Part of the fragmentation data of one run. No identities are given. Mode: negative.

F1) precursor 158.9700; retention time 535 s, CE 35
59.014 = 100;
61.018 = 6

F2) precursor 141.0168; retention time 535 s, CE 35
59.014 = 100

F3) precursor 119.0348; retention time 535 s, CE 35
59.014 = 100

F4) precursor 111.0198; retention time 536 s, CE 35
60.811 = 43;
68.224 = 41;
70.209 = 42;
70.807 = 42;
72.204 = 43;
75.398 = 45;
76.032 = 41;
111.019 = 100

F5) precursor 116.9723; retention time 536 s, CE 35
59.013 = 100;
69.084 = 31;
73.029 = 41;
99.925 = 57

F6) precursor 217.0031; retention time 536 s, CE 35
59.013 = 100;
90.077 = 9;
134.029 = 9;
174.992 = 27

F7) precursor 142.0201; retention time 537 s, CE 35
53.061 = 4;
59.014 = 100;
60.017 = 18;
87.950 = 5;
106.922 = 4;
137.060 = 4

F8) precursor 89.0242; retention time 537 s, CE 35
64.940 = 56;
67.159 = 44;
69.576 = 46;
89.024 = 100

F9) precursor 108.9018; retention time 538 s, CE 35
51.118 = 86;
52.220 = 100;
52.667 = 88;
55.941 = 84;
94.831 = 84

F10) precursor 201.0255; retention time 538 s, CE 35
50.012 = 16;
59.014 = 100;
82.068 = 14;
125.140 = 14;
167.791 = 14;
177.139 = 16

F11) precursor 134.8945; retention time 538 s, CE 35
59.013 = 70;
70.066 = 29;
75.024 = 27;
134.894 = 100

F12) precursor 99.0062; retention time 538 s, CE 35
59.013 = 95;
60.993 = 100;
71.132 = 26;
72.476 = 29

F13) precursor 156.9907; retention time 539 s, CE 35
59.014 = 100

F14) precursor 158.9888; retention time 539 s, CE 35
59.014 = 100;
61.018 = 4

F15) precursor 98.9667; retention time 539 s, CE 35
50.970 = 32;
52.206 = 25;
59.013 = 78;
60.993 = 100;
87.583 = 26;
90.596 = 36

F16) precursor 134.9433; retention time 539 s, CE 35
59.013 = 100;
95.070 = 32;
99.925 = 49

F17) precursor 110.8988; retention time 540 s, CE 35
52.602 = 79;
53.225 = 73;
54.917 = 79;
57.480 = 73;
60.387 = 100;
64.760 = 96;
65.500 = 83;
73.769 = 82;
88.951 = 76;
102.174 = 80

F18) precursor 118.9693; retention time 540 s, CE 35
59.014 = 100

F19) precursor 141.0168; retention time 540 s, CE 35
59.014 = 100

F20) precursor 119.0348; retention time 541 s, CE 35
59.014 = 100

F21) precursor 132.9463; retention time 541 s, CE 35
59.013 = 100;
71.013 = 56;
72.993 = 21;
115.003 = 48

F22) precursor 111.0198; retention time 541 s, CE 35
57.038 = 33;
58.607 = 41;
60.490 = 38;
71.823 = 42;
73.386 = 35;
74.143 = 35;
79.828 = 32;
100.464 = 33;
111.019 = 100

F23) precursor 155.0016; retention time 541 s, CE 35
59.014 = 100

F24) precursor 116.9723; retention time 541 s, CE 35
53.899 = 30;
59.013 = 100;
76.999 = 41;
83.063 = 29;
99.925 = 49

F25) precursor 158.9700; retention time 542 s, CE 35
59.014 = 100;
61.018 = 6

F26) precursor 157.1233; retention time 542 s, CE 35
59.014 = 100

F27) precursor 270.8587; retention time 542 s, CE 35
59.013 = 100;
153.821 = 51;
176.987 = 60;
215.060 = 52;
216.760 = 51

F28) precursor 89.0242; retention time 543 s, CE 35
53.206 = 57;
62.754 = 58;
71.949 = 53;
79.431 = 57;
79.543 = 57;
84.091 = 66;
89.024 = 100

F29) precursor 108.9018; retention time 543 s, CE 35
50.861 = 68;
51.073 = 71;
60.168 = 100;
61.907 = 87;
68.591 = 76;
71.575 = 79

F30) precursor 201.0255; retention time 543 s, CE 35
59.014 = 100;
59.726 = 11;
62.344 = 11;
62.605 = 9;
64.497 = 10;
65.434 = 10;
72.434 = 11;
78.430 = 10;
88.180 = 11;
90.854 = 11;
106.773 = 10;
117.674 = 12;
122.495 = 11;
174.392 = 11

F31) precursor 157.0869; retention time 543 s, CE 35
59.014 = 100

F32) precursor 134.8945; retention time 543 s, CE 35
52.009 = 38;
57.908 = 31;
59.013 = 84;
78.886 = 30;
94.983 = 29;
95.912 = 30;
128.928 = 32;
132.841 = 31;
134.894 = 100

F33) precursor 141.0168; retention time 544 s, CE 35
59.014 = 100

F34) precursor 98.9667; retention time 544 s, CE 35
55.012 = 29;
55.955 = 28;
59.013 = 89;
60.993 = 100;
81.895 = 28

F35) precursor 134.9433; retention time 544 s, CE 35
53.939 = 61;
59.013 = 100;
85.096 = 60

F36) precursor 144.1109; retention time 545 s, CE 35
52.274 = 52;
59.013 = 65;
60.915 = 55;
61.988 = 100;
89.838 = 50

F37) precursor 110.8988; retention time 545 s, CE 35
53.700 = 80;
55.065 = 90;
58.626 = 87;
73.911 = 80;
75.437 = 87;
76.247 = 100;
87.811 = 87;
88.469 = 86;
101.679 = 83

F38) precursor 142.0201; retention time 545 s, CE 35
55.081 = 4;
59.014 = 100;
60.017 = 18;
103.930 = 5

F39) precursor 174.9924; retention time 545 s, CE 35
53.995 = 22;
59.013 = 100;
59.062 = 22;
121.060 = 23

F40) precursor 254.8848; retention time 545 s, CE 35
59.014 = 100;
156.991 = 6

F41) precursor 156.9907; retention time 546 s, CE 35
59.014 = 100

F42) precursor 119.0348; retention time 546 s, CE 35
59.014 = 100

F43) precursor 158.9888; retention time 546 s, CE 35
59.014 = 100;
61.018 = 6

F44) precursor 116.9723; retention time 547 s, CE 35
50.018 = 45;
54.908 = 45;
59.013 = 100;
66.974 = 37;
75.008 = 54

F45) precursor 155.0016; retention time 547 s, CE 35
59.014 = 100

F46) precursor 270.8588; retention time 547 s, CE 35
59.013 = 88;
66.990 = 63;
76.096 = 68;
124.942 = 66;
131.116 = 71;
132.946 = 83;
149.978 = 100;
149.984 = 86;
149.991 = 77;
160.020 = 66;
201.796 = 77;
205.148 = 64;
211.070 = 74;
228.034 = 63;
263.051 = 76

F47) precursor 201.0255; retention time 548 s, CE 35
59.014 = 100;
61.981 = 9;
106.055 = 11;
164.074 = 11

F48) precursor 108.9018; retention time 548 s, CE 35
62.060 = 100;
68.020 = 94;
91.871 = 90

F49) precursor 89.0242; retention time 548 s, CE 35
50.321 = 38;
89.024 = 100

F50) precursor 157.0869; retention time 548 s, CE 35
59.014 = 100

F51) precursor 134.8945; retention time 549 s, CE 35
59.013 = 100;
61.008 = 54;
63.018 = 48;
92.025 = 72;
97.026 = 48;
99.925 = 76;
134.894 = 99

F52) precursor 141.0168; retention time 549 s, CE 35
59.014 = 100

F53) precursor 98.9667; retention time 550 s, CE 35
51.396 = 27;
51.454 = 24;
54.236 = 24;
54.751 = 25;
59.013 = 71;
60.993 = 100;
73.449 = 25

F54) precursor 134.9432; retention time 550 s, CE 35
59.013 = 100;
109.858 = 41;
117.957 = 35

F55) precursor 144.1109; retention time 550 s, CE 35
59.013 = 51;
61.988 = 100;
99.925 = 52;
144.110 = 50

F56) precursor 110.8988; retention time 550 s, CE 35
66.035 = 100;
87.904 = 87;
88.070 = 95

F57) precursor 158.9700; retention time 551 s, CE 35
59.014 = 100;
60.017 = 4;
61.018 = 6

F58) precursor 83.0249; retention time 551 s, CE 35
54.695 = 47;
57.858 = 52;
83.025 = 100

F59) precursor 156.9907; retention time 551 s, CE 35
59.014 = 100

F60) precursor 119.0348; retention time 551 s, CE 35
59.014 = 100

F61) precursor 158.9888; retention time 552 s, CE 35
59.014 = 100;
61.018 = 5

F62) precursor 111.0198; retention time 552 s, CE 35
55.796 = 41;
84.718 = 47;
89.424 = 47;
99.662 = 45;
104.368 = 45;
111.019 = 100

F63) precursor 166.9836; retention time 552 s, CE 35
120.941 = 65;
138.952 = 100;
148.973 = 85;
166.983 = 94

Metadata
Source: Vibrio cholerae
Acquired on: Thermo Fusion Orbitrap
Sample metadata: material: bacterial cells; method: hilic neg; strain: N16961 background; sample source: Bacterial origin; factor: mutanat
Title: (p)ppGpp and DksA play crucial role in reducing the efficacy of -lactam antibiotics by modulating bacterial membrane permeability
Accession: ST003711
